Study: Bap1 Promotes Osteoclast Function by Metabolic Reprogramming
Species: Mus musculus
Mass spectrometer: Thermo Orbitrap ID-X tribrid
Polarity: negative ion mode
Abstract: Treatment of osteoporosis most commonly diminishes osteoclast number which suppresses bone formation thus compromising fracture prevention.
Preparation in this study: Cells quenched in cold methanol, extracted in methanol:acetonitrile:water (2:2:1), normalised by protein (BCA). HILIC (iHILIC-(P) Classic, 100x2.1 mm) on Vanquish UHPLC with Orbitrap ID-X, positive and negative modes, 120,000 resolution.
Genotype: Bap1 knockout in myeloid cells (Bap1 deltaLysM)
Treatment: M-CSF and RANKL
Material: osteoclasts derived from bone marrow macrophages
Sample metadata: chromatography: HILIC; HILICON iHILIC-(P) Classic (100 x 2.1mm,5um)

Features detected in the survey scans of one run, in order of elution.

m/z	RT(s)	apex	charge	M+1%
133.992	195	2.2e3	-	-
172.063	195	2.2e3	-	-
291.145	195	2.1e3	-	-
159.103	195	1.4e3	-	-
219.087	195	1.4e3	-	-
153.007	197	3.1e3	-	-
136.052	197	2.5e3	-	-
72.993	197	1.6e3	-	-
201.054	199	1.5e4	-	-
147.045	199	9.9e3	-	-
331.919	199	9.1e3	-	-
170.997	199	6.9e3	-	-
221.155	199	5.8e3	-	-
299.202	199	5.5e3	-	-
187.019	199	4.6e3	-	-
175.061	199	3.0e3	-	-
189.077	199	2.6e3	-	-
301.218	199	2.5e3	-	-
417.181	199	2.5e3	-	-
253.020	199	1.8e3	-	-
203.093	199	1.7e3	-	-
199.061	199	1.7e3	-	-
99.009	199	1.5e3	-	-
159.031	199	1.5e3	-	-
132.954	201	1.7e4	-	-
185.022	201	1.6e4	-	-
202.045	201	1.3e4	-	-
237.125	201	1.1e4	-	-
236.106	201	6.4e3	-	-
131.957	201	2.5e3	-	-
331.149	201	2.4e3	-	-
157.052	201	2.0e3	-	-
231.088	201	1.7e3	-	-
101.036	201	1.5e3	-	-
210.055	201	1.5e3	-	-
135.020	201	1.2e3	-	-
151.026	203	3.6e4	1	5
116.928	203	2.4e4	-	-
187.061	203	2.6e3	-	-
111.009	203	1.5e3	-	-
